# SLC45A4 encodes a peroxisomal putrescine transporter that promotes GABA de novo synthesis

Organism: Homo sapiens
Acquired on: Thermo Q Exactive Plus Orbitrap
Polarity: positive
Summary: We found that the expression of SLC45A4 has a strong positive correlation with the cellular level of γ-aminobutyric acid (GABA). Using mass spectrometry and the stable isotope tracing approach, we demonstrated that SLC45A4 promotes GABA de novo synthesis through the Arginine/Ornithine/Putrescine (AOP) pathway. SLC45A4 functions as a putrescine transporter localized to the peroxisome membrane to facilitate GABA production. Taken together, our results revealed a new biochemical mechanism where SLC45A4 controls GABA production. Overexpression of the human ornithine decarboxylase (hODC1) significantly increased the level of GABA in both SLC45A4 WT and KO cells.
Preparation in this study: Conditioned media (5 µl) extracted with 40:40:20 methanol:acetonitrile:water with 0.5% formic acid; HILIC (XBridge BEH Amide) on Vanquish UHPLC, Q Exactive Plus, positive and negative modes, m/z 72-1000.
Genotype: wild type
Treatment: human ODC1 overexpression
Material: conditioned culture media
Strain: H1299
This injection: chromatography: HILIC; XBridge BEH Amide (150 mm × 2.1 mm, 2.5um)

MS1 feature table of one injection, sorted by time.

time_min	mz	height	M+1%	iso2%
13.83	153.077	4.8e4	-	-
13.84	227.176	5.0e4	-	-
13.84	264.254	6.6e4	-	-
13.84	167.118	5.9e4	-	-
13.85	584.357	4.6e4	-	-
13.91	433.284	4.8e4	-	-
13.91	327.201	4.5e4	-	-
13.91	112.076	4.8e4	-	-
13.91	296.101	4.6e4	-	-
13.92	240.132	5.6e4	-	-
13.92	151.087	4.9e4	-	-
13.93	226.034	8.4e4	-	-
13.95	227.212	4.7e4	-	-
13.99	284.186	6.1e4	-	-
14.00	266.174	4.5e4	-	-
14.02	328.212	4.6e4	-	-
14.12	414.270	5.2e4	-	-
14.13	650.397	4.6e4	-	-
14.29	169.002	5.2e4	-	-
14.36	160.062	6.2e4	-	-
14.48	151.087	4.9e4	-	-
14.50	650.396	4.8e4	-	-
14.52	302.197	5.0e4	-	-
14.53	420.280	6.2e4	-	-
14.55	232.023	6.5e4	-	-
14.58	107.967	6.1e4	-	-
14.63	366.140	4.8e4	-	-
14.73	503.331	4.6e4	-	-
14.89	101.060	4.8e4	-	-
14.99	215.125	4.9e4	-	-
15.05	240.885	4.9e4	-	-
15.05	230.917	4.6e4	-	-
15.14	228.124	4.5e4	-	-
15.16	724.470	4.6e4	-	-
15.17	309.218	4.6e4	-	-
15.17	414.270	4.5e4	-	-
15.21	335.182	6.0e4	-	-
15.34	540.331	5.2e4	-	-
15.36	584.357	4.7e4	-	-
15.39	178.134	5.2e4	-	-
15.45	184.889	8.8e4	-	-
15.45	429.275	6.1e4	-	-
15.45	503.331	5.8e4	-	-
15.48	650.396	5.2e4	-	-
15.48	460.276	8.3e4	-	-
15.48	459.806	4.9e4	-	-
15.50	205.033	4.6e4	-	-
15.50	395.239	4.8e4	-	-
15.51	724.470	5.0e4	-	-
15.53	262.982	6.7e4	-	-
15.55	342.177	5.6e4	-	-
15.55	327.202	4.9e4	-	-
15.55	358.208	1.8e5	-	-
15.55	416.250	1.3e5	-	-
15.55	636.417	9.6e4	-	-
15.55	280.955	8.8e4	-	-
15.56	446.260	7.0e4	-	-
15.56	157.975	6.2e4	-	-
15.56	144.928	7.6e4	-	-
15.57	104.108	1.3e5	-	-
15.57	407.263	5.4e4	-	-
15.57	282.866	4.7e4	-	-
15.57	481.820	4.5e4	-	-
15.57	474.291	9.0e4	-	-
15.57	473.302	6.1e4	-	-
15.58	176.997	8.1e4	-	-
15.58	241.148	4.6e4	-	-
15.60	104.993	1.7e5	-	-
15.60	241.050	1.2e5	-	-
15.60	186.996	7.7e4	-	-
15.60	175.001	2.0e5	-	-
15.60	89.116	4.7e4	-	-
15.62	200.023	1.4e5	-	-
15.62	167.049	1.3e5	-	-
15.62	244.166	9.2e4	-	-
15.62	206.078	8.0e4	-	-
15.62	134.118	6.0e4	-	-
15.62	239.978	5.4e4	-	-
15.62	261.131	5.2e4	-	-
15.62	372.223	1.8e5	-	-
15.62	112.113	1.4e5	-	-
15.62	222.006	9.7e4	-	-
15.62	284.134	5.3e4	-	-
15.63	225.072	1.6e5	-	-
15.63	247.004	1.2e5	-	-
15.63	402.234	1.1e5	-	-
15.63	76.076	5.5e4	-	-
15.63	124.024	5.1e4	-	-
15.63	267.144	6.4e4	-	-
15.63	135.177	6.3e4	-	-
15.63	222.055	5.6e4	-	-
15.63	395.239	4.8e4	-	-
15.63	386.202	4.6e4	-	-
15.64	197.090	7.8e4	-	-
15.64	147.163	7.8e4	-	-
15.64	183.062	7.7e4	-	-
15.64	504.302	5.3e4	-	-
15.64	177.039	4.9e4	-	-
15.65	206.028	1.0e5	-	-
15.65	166.052	1.0e5	-	-
